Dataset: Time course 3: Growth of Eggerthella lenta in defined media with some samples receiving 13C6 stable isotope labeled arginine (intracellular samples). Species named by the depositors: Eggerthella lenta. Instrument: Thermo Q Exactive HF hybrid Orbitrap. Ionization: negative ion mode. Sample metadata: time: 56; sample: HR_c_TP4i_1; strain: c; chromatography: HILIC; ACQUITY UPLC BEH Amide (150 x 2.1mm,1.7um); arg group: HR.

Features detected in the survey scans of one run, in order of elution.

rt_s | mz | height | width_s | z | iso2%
509 | 267.848 | 1.7e4 | 17 | - | -
509 | 117.021 | 1.5e4 | 7 | - | -
509 | 146.973 | 1.3e4 | 11 | - | -
509 | 129.976 | 1.8e5 | 6 | - | -
509 | 164.039 | 1.2e5 | 4 | - | -
509 | 136.892 | 7.7e4 | 21 | - | -
509 | 119.947 | 6.8e4 | 20 | - | -
509 | 232.026 | 2.8e4 | 4 | - | -
509 | 90.934 | 2.4e4 | 30 | - | -
509 | 219.846 | 1.8e4 | 11 | - | -
509 | 197.890 | 1.8e4 | 16 | - | -
509 | 136.910 | 1.6e4 | 16 | - | -
509 | 155.866 | 1.5e4 | 13 | - | -
509 | 172.830 | 1.3e4 | 13 | - | -
510 | 213.880 | 1.7e5 | 20 | - | -
510 | 96.970 | 1.6e5 | 8 | - | -
510 | 192.900 | 3.0e4 | 20 | - | -
510 | 147.000 | 2.4e4 | 9 | - | -
510 | 160.842 | 2.4e4 | 15 | - | -
510 | 144.956 | 1.9e4 | 7 | - | -
510 | 144.926 | 1.9e4 | 16 | - | -
510 | 144.893 | 1.6e4 | 8 | - | -
510 | 141.002 | 1.3e4 | 52 | - | -
510 | 240.911 | 1.3e4 | 17 | - | -
510 | 237.871 | 1.3e4 | 21 | - | -
511 | 89.025 | 1.7e5 | 10 | - | -
511 | 130.051 | 1.4e5 | 20 | - | -
511 | 111.020 | 1.2e5 | 3 | - | -
511 | 165.894 | 3.2e4 | 20 | - | -
511 | 61.997 | 2.8e4 | 7 | - | -
511 | 206.906 | 1.5e4 | 6 | - | -
511 | 426.967 | 1.4e4 | 3 | - | -
511 | 237.898 | 1.2e4 | 14 | - | -
512 | 230.040 | 9.9e4 | 4 | - | -
512 | 281.037 | 5.6e4 | 4 | 1 | -
512 | 244.987 | 4.7e4 | 4 | - | -
512 | 127.051 | 4.0e4 | 4 | - | -
512 | 290.992 | 3.3e4 | 3 | - | -
512 | 284.980 | 3.2e4 | 3 | - | -
512 | 265.021 | 3.0e4 | 4 | - | -
512 | 203.021 | 2.9e4 | 4 | - | -
512 | 231.043 | 2.8e4 | 4 | - | -
512 | 358.980 | 2.8e4 | 3 | - | -
512 | 331.996 | 2.1e4 | 4 | - | -
512 | 171.911 | 1.9e4 | 5 | - | -
512 | 227.984 | 1.9e4 | 4 | - | -
512 | 200.997 | 1.8e4 | 4 | - | -
512 | 349.024 | 1.8e4 | 4 | - | -
512 | 312.974 | 1.5e4 | 3 | - | -
512 | 243.039 | 1.4e4 | 4 | - | -
512 | 333.009 | 1.4e4 | 4 | - | -
512 | 216.877 | 1.4e4 | 19 | - | -
514 | 100.915 | 2.0e4 | 34 | - | -
514 | 350.029 | 1.4e4 | 4 | - | -
514 | 95.025 | 1.4e4 | 7 | - | -
515 | 233.930 | 1.7e5 | 7 | - | -
515 | 203.960 | 1.5e5 | 7 | - | -
515 | 111.020 | 1.2e5 | 7 | - | -
515 | 188.942 | 1.1e5 | 7 | 1 | -
515 | 186.934 | 8.0e4 | 6 | - | -
515 | 185.947 | 6.7e4 | 7 | - | -
515 | 272.087 | 5.7e4 | 3 | - | -
515 | 157.931 | 4.6e4 | 7 | - | -
515 | 203.937 | 4.4e4 | 6 | - | -
515 | 142.944 | 3.4e4 | 7 | - | -
515 | 143.952 | 3.0e4 | 7 | - | -
515 | 411.983 | 2.6e4 | 4 | - | -
515 | 249.942 | 2.4e4 | 9 | - | -
515 | 300.971 | 2.3e4 | 4 | - | -
515 | 98.949 | 2.2e4 | 19 | - | -
515 | 267.953 | 1.9e4 | 7 | - | -
515 | 257.000 | 1.6e4 | 6 | - | -
515 | 391.872 | 1.5e4 | 7 | - | -
515 | 167.979 | 1.2e4 | 3 | - | -
515 | 273.990 | 1.9e5 | 4 | - | -
515 | 299.047 | 1.6e5 | 4 | - | -
515 | 159.971 | 1.1e5 | 4 | - | -
515 | 223.994 | 1.0e5 | 6 | - | -
515 | 367.034 | 9.7e4 | 4 | - | -
515 | 161.994 | 9.6e4 | 7 | - | -
515 | 262.998 | 9.5e4 | 4 | - | -
515 | 217.064 | 9.1e4 | 2 | - | -
515 | 175.018 | 9.0e4 | 3 | - | -
515 | 245.963 | 8.9e4 | 4 | 1 | -
515 | 211.990 | 8.7e4 | 3 | - | -
515 | 141.960 | 8.0e4 | 4 | - | -
515 | 290.969 | 8.0e4 | 4 | - | -
515 | 350.006 | 7.5e4 | 4 | - | -
515 | 72.009 | 7.0e4 | 4 | - | -
515 | 298.974 | 6.8e4 | 4 | - | -
515 | 342.000 | 6.8e4 | 4 | - | -
515 | 376.990 | 6.7e4 | 5 | - | -
515 | 106.040 | 6.7e4 | 4 | - | -
515 | 436.027 | 5.2e4 | 4 | - | -
515 | 242.969 | 5.0e4 | 4 | - | -
515 | 368.040 | 4.8e4 | 3 | - | -
515 | 105.032 | 4.6e4 | 4 | - | -
515 | 291.982 | 4.0e4 | 6 | - | -
515 | 202.012 | 3.6e4 | 4 | - | -
515 | 78.959 | 3.4e4 | 9 | - | -
515 | 297.967 | 3.1e4 | 4 | - | -
515 | 163.991 | 3.1e4 | 7 | - | -
515 | 330.985 | 3.0e4 | 5 | - | -
515 | 116.953 | 3.0e4 | 13 | - | -
515 | 312.999 | 2.6e4 | 4 | - | -
515 | 259.995 | 2.3e4 | 4 | - | -
515 | 438.029 | 2.3e4 | 4 | - | -
515 | 389.014 | 2.2e4 | 4 | - | -
515 | 246.962 | 2.2e4 | 4 | - | -
515 | 370.040 | 2.2e4 | 3 | - | -
515 | 258.979 | 2.1e4 | 6 | - | -
515 | 290.037 | 2.0e4 | 4 | - | -
515 | 184.963 | 2.0e4 | 5 | - | -
515 | 504.015 | 1.8e4 | 4 | - | -
515 | 165.019 | 1.8e4 | 4 | - | -
515 | 247.990 | 1.5e4 | 7 | - | -
515 | 278.001 | 1.4e4 | 4 | - | -
515 | 366.962 | 1.3e4 | 5 | - | -
515 | 494.059 | 1.2e4 | 4 | - | -
516 | 264.998 | 1.3e4 | 3 | - | -
516 | 214.082 | 1.2e4 | 8 | - | -
517 | 104.037 | 1.0e5 | 4 | - | -
517 | 231.999 | 5.7e4 | 6 | - | -
517 | 362.876 | 2.9e4 | 8 | 1 | -
517 | 325.993 | 2.0e4 | 4 | - | -
517 | 100.936 | 1.6e4 | 9 | - | -
517 | 359.968 | 1.6e4 | 6 | - | -
517 | 142.968 | 1.6e4 | 4 | - | -
517 | 231.949 | 1.5e4 | 9 | - | -
517 | 234.935 | 1.4e4 | 10 | - | -
517 | 393.981 | 1.4e4 | 5 | - | -
517 | 398.972 | 1.4e4 | 6 | - | -
518 | 118.051 | 1.9e5 | 7 | - | -
518 | 240.010 | 9.1e4 | 7 | - | -
518 | 299.919 | 7.4e4 | 38 | - | -
518 | 243.953 | 6.2e4 | 7 | - | -
518 | 390.871 | 4.8e4 | 24 | - | -
518 | 312.951 | 3.3e4 | 6 | - | -
518 | 249.966 | 2.8e4 | 9 | - | -
518 | 221.903 | 2.6e4 | 9 | - | -
518 | 317.953 | 2.2e4 | 7 | - | -
518 | 220.950 | 1.9e4 | 5 | - | -
518 | 195.928 | 1.8e4 | 6 | - | -
518 | 231.906 | 1.6e4 | 6 | - | -
518 | 123.009 | 1.5e4 | 24 | - | -
518 | 378.991 | 1.4e4 | 5 | - | -
518 | 444.978 | 1.4e4 | 5 | - | -
518 | 200.023 | 1.4e4 | 4 | - | -
518 | 205.961 | 1.4e4 | 7 | - | -
518 | 63.993 | 1.3e4 | 16 | - | -
518 | 130.051 | 1.5e5 | 6 | - | -
518 | 102.020 | 1.4e5 | 67 | - | -
518 | 271.948 | 3.2e4 | 5 | - | -
518 | 307.998 | 2.5e4 | 7 | - | -
518 | 212.019 | 1.7e4 | 36 | - | -
518 | 311.941 | 1.4e4 | 6 | - | -
519 | 273.891 | 5.2e4 | 7 | - | -
519 | 140.986 | 3.4e4 | 33 | - | -
519 | 165.023 | 1.3e4 | 7 | - | -
520 | 134.895 | 1.8e5 | 7 | - | -
520 | 129.976 | 1.1e5 | 4 | - | -
520 | 136.892 | 6.4e4 | 7 | - | -
520 | 163.897 | 5.9e4 | 7 | - | -
520 | 223.909 | 5.6e4 | 7 | - | -
520 | 197.963 | 5.1e4 | 6 | - | -
520 | 134.865 | 3.2e4 | 6 | - | -
520 | 229.901 | 2.8e4 | 4 | - | -
520 | 148.970 | 2.8e4 | 5 | - | -
520 | 131.046 | 2.6e4 | 5 | - | -
520 | 165.894 | 2.4e4 | 7 | - | -
520 | 207.919 | 2.2e4 | 5 | - | -
520 | 119.908 | 2.0e4 | 4 | - | -
520 | 180.900 | 1.8e4 | 4 | - | -
520 | 112.964 | 1.7e4 | 24 | - | -
520 | 335.891 | 1.6e4 | 5 | - | -
520 | 170.833 | 1.6e4 | 3 | - | -
520 | 285.909 | 1.5e4 | 6 | - | -
520 | 239.903 | 1.3e4 | 5 | - | -
520 | 274.891 | 1.3e4 | 5 | - | -
520 | 264.882 | 1.2e4 | 4 | - | -
520 | 224.909 | 1.2e4 | 6 | - | -
521 | 213.880 | 1.6e5 | 7 | - | -
521 | 177.903 | 7.5e4 | 7 | - | -
521 | 215.877 | 7.2e4 | 5 | - | -
521 | 258.916 | 4.1e4 | 4 | - | -
521 | 316.910 | 3.3e4 | 7 | - | -
521 | 181.947 | 3.0e4 | 33 | - | -
521 | 214.880 | 3.0e4 | 5 | - | -
521 | 326.903 | 2.8e4 | 4 | - | -
521 | 102.957 | 2.6e4 | 4 | - | -
521 | 180.973 | 2.5e4 | 6 | - | -
521 | 187.861 | 2.4e4 | 3 | - | -
521 | 153.869 | 1.9e4 | 5 | - | -
521 | 257.820 | 1.9e4 | 4 | - | -
521 | 255.823 | 1.8e4 | 5 | - | -
521 | 237.871 | 1.7e4 | 6 | - | -
521 | 294.831 | 1.6e4 | 6 | - | -
521 | 189.858 | 1.4e4 | 4 | - | -
521 | 315.834 | 1.3e4 | 5 | - | -
521 | 61.997 | 3.1e4 | 5 | - | -
521 | 305.008 | 2.2e4 | 3 | - | -
522 | 214.033 | 1.6e5 | 4 | 1 | -
522 | 102.056 | 1.6e5 | 4 | - | -
522 | 286.974 | 1.3e5 | 4 | 1 | -
522 | 183.971 | 1.2e5 | 4 | - | -
522 | 236.015 | 8.9e4 | 3 | 1 | -
522 | 266.005 | 8.0e4 | 3 | - | -
522 | 129.039 | 7.9e4 | 7 | - | -
522 | 168.028 | 6.2e4 | 4 | - | -
522 | 285.964 | 5.3e4 | 4 | - | -
522 | 313.958 | 3.9e4 | 3 | - | -
522 | 148.050 | 3.7e4 | 3 | - | -
522 | 235.942 | 3.3e4 | 3 | - | -
522 | 273.071 | 3.2e4 | 3 | 1 | -
522 | 103.059 | 3.1e4 | 3 | - | -
522 | 348.022 | 2.8e4 | 3 | - | -
522 | 204.005 | 2.7e4 | 3 | - | -
522 | 354.962 | 2.6e4 | 3 | - | -
522 | 253.006 | 2.6e4 | 3 | - | -
522 | 184.979 | 2.4e4 | 3 | - | -
522 | 287.987 | 2.2e4 | 3 | - | -
522 | 262.961 | 2.1e4 | 3 | - | -
522 | 304.003 | 2.1e4 | 3 | - | -
522 | 381.946 | 1.8e4 | 3 | - | -
523 | 316.084 | 9.7e4 | 3 | - | -
523 | 244.023 | 3.4e4 | 3 | - | -
523 | 204.932 | 2.1e4 | 8 | - | -
523 | 247.971 | 2.1e4 | 3 | - | -
523 | 100.953 | 1.2e4 | 6 | - | -
524 | 115.898 | 3.0e4 | 6 | - | -
524 | 171.911 | 2.3e4 | 7 | - | -
524 | 128.009 | 1.6e4 | 24 | - | -
524 | 327.162 | 1.4e5 | 2 | - | -
525 | 130.051 | 1.8e5 | 4 | - | -
525 | 237.084 | 4.8e4 | 7 | - | -
525 | 109.029 | 4.0e4 | 34 | - | -
525 | 238.087 | 2.2e4 | 5 | - | -
525 | 365.048 | 2.0e4 | 5 | - | -
525 | 128.038 | 1.5e4 | 12 | - | -
525 | 101.024 | 1.2e4 | 42 | - | -
526 | 382.203 | 1.6e5 | 6 | - | -
526 | 178.102 | 1.4e5 | 4 | - | -
526 | 362.221 | 1.1e5 | 4 | - | -
526 | 363.229 | 6.5e4 | 4 | - | -
526 | 399.180 | 2.2e4 | 5 | - | -
526 | 147.030 | 1.9e4 | 5 | - | -
526 | 90.057 | 1.6e4 | 4 | - | -
526 | 128.062 | 1.5e4 | 34 | - | -
526 | 212.014 | 1.2e4 | 9 | - | -
527 | 217.030 | 1.9e5 | 6 | - | -
527 | 129.936 | 1.5e5 | 9 | - | -
527 | 294.102 | 1.4e5 | 6 | - | -
527 | 163.082 | 1.3e5 | 4 | - | -
527 | 359.218 | 1.2e5 | 4 | - | -
527 | 596.260 | 1.2e5 | 5 | 1 | 23
527 | 235.041 | 9.9e4 | 7 | - | -
527 | 137.096 | 7.9e4 | 4 | - | -
527 | 377.186 | 7.6e4 | 5 | 1 | -
527 | 354.201 | 6.4e4 | 5 | - | -
527 | 90.307 | 6.1e4 | 4 | - | -
527 | 138.104 | 5.0e4 | 4 | - | -
527 | 595.257 | 4.2e4 | 5 | - | -
527 | 90.308 | 4.2e4 | 4 | - | -
527 | 366.039 | 4.0e4 | 6 | - | -
527 | 226.114 | 3.1e4 | 4 | - | -
527 | 502.153 | 2.7e4 | 5 | - | -
527 | 216.027 | 2.4e4 | 6 | - | -
527 | 100.935 | 2.3e4 | 5 | - | -
527 | 156.013 | 1.8e4 | 61 | - | -
527 | 384.204 | 1.8e4 | 5 | - | -
527 | 590.241 | 1.8e4 | 4 | - | -
527 | 101.941 | 1.8e4 | 8 | - | -
527 | 213.074 | 1.7e4 | 11 | - | -
527 | 128.072 | 1.7e4 | 12 | - | -
527 | 245.108 | 1.7e4 | 8 | - | -
527 | 90.056 | 1.7e4 | 4 | - | -
527 | 272.066 | 1.6e4 | 6 | - | -
527 | 274.014 | 1.6e4 | 6 | - | -
527 | 349.184 | 1.5e4 | 4 | - | -
527 | 117.042 | 1.5e4 | 38 | - | -
527 | 361.023 | 1.5e4 | 6 | - | -
527 | 293.099 | 1.4e4 | 7 | - | -
527 | 112.040 | 1.4e4 | 16 | - | -
527 | 84.009 | 1.4e4 | 12 | - | -
527 | 85.947 | 1.2e4 | 17 | - | -
527 | 187.098 | 1.2e4 | 24 | - | -
527 | 119.073 | 1.2e4 | 6 | - | -
527 | 89.024 | 1.8e5 | 13 | - | -
527 | 585.301 | 2.3e4 | 5 | - | -
527 | 299.064 | 1.3e4 | 8 | - | -
527 | 236.041 | 1.3e4 | 6 | - | -
528 | 216.085 | 1.3e5 | 7 | - | -
528 | 116.072 | 1.2e5 | 63 | - | -
528 | 242.101 | 1.1e5 | 7 | - | -
528 | 586.305 | 5.1e4 | 6 | - | -
528 | 279.031 | 3.9e4 | 6 | - | -
528 | 265.125 | 2.3e4 | 6 | - | -
528 | 130.936 | 2.0e4 | 7 | - | -
528 | 218.030 | 2.0e4 | 7 | - | -
528 | 100.952 | 1.9e4 | 35 | - | -
528 | 321.037 | 1.2e4 | 5 | - | -
529 | 300.067 | 8.0e4 | 9 | - | -
529 | 218.082 | 4.3e4 | 8 | - | -
529 | 277.082 | 2.8e4 | 7 | - | -
529 | 503.166 | 2.6e4 | 6 | - | -
529 | 215.082 | 2.0e4 | 6 | - | -
529 | 212.132 | 1.7e4 | 34 | - | -
529 | 244.101 | 1.6e4 | 6 | - | -
529 | 461.150 | 7.4e4 | 4 | - | -
529 | 263.031 | 5.7e4 | 6 | - | -
529 | 451.194 | 3.5e4 | 4 | - | -
529 | 242.076 | 1.8e4 | 6 | - | -
529 | 328.039 | 1.6e4 | 9 | - | -
530 | 265.086 | 1.5e5 | 5 | - | -
530 | 326.039 | 8.2e4 | 6 | - | -
530 | 247.093 | 4.2e4 | 7 | - | -
530 | 320.027 | 3.8e4 | 6 | - | -
530 | 115.923 | 3.3e4 | 4 | - | -
530 | 231.870 | 3.3e4 | 8 | - | -
530 | 451.121 | 2.6e4 | 4 | - | -
530 | 231.945 | 2.5e4 | 4 | - | -
530 | 100.926 | 2.5e4 | 28 | - | -
530 | 171.911 | 2.4e4 | 24 | - | -
530 | 144.926 | 1.8e4 | 10 | - | -
530 | 240.064 | 1.6e4 | 5 | - | -
530 | 264.083 | 1.6e4 | 9 | - | -
530 | 529.137 | 1.5e4 | 4 | - | -
530 | 100.916 | 1.5e4 | 9 | - | -
530 | 435.030 | 1.3e4 | 5 | - | -
530 | 116.997 | 1.2e4 | 7 | - | -
530 | 264.070 | 1.2e4 | 4 | - | -
530 | 165.023 | 1.2e4 | 22 | - | -
531 | 118.051 | 1.9e5 | 5 | - | -
531 | 248.922 | 1.3e5 | 10 | - | -
531 | 316.084 | 6.4e4 | 8 | - | -
531 | 238.067 | 3.6e4 | 7 | - | -
531 | 394.026 | 2.7e4 | 8 | - | -
531 | 171.947 | 2.3e4 | 24 | - | -
531 | 159.939 | 2.1e4 | 23 | - | -
531 | 384.071 | 2.0e4 | 9 | - | -
532 | 223.909 | 5.8e4 | 21 | - | -
532 | 160.936 | 5.6e4 | 24 | - | -
532 | 273.891 | 5.0e4 | 21 | - | -
532 | 116.906 | 1.9e4 | 7 | - | -
532 | 221.903 | 1.5e4 | 8 | - | -
532 | 112.964 | 1.4e4 | 6 | - | -
532 | 212.021 | 1.3e4 | 4 | - | -
532 | 368.055 | 1.3e4 | 9 | - | -
532 | 61.980 | 2.6e4 | 12 | - | -
532 | 240.871 | 1.8e4 | 21 | - | -
532 | 144.893 | 1.2e4 | 18 | - | -
533 | 177.903 | 7.3e4 | 23 | - | -
533 | 299.919 | 3.8e4 | 23 | - | -
533 | 119.908 | 1.7e4 | 21 | - | -
533 | 143.916 | 1.3e4 | 21 | - | -
534 | 274.891 | 1.6e4 | 10 | - | -
534 | 387.115 | 9.4e4 | 3 | 1 | -
534 | 404.105 | 7.5e4 | 3 | 1 | -
534 | 90.988 | 5.1e4 | 28 | - | -
534 | 91.000 | 1.7e4 | 26 | - | -
534 | 377.086 | 1.6e4 | 3 | - | -
534 | 316.909 | 1.5e4 | 22 | - | -
534 | 209.163 | 1.3e4 | 5 | - | -
535 | 163.897 | 6.3e4 | 23 | - | -
535 | 192.900 | 2.1e4 | 21 | - | -
535 | 325.862 | 1.2e4 | 20 | - | -
536 | 102.020 | 1.2e5 | 8 | - | -
536 | 142.929 | 5.6e4 | 29 | - | -
536 | 165.894 | 2.3e4 | 22 | - | -
536 | 199.851 | 2.2e4 | 21 | - | -
536 | 144.890 | 1.3e4 | 23 | - | -
536 | 216.877 | 1.3e4 | 12 | - | -
537 | 197.963 | 5.5e4 | 20 | - | -
537 | 167.997 | 4.9e4 | 5 | - | -
537 | 189.858 | 1.6e4 | 18 | - | -
537 | 168.836 | 1.4e4 | 15 | - | -
538 | 258.916 | 5.6e4 | 20 | - | -
538 | 134.865 | 4.7e4 | 22 | - | -
538 | 90.934 | 2.2e4 | 24 | - | -
538 | 101.981 | 1.6e4 | 20 | - | -
538 | 118.933 | 1.4e4 | 24 | - | -
538 | 225.897 | 1.3e4 | 17 | - | -
538 | 180.973 | 3.6e4 | 20 | - | -
538 | 195.906 | 3.4e4 | 22 | - | -
538 | 140.917 | 1.6e4 | 8 | - | -
538 | 115.926 | 1.5e4 | 8 | - | -
538 | 197.890 | 1.5e4 | 20 | - | -
538 | 144.943 | 1.3e4 | 23 | - | -
539 | 115.944 | 3.2e4 | 15 | - | -
539 | 115.899 | 2.7e4 | 8 | - | -
539 | 184.916 | 2.7e4 | 19 | - | -
539 | 121.944 | 2.4e4 | 20 | - | -
539 | 335.891 | 1.9e4 | 21 | - | -
539 | 224.909 | 1.6e4 | 20 | - | -
539 | 100.953 | 1.3e4 | 11 | - | -
539 | 159.887 | 1.3e4 | 21 | - | -
540 | 118.051 | 1.6e5 | 8 | - | -
540 | 136.892 | 6.1e4 | 23 | - | -
540 | 229.901 | 3.4e4 | 19 | - | -
540 | 102.957 | 3.4e4 | 17 | - | -
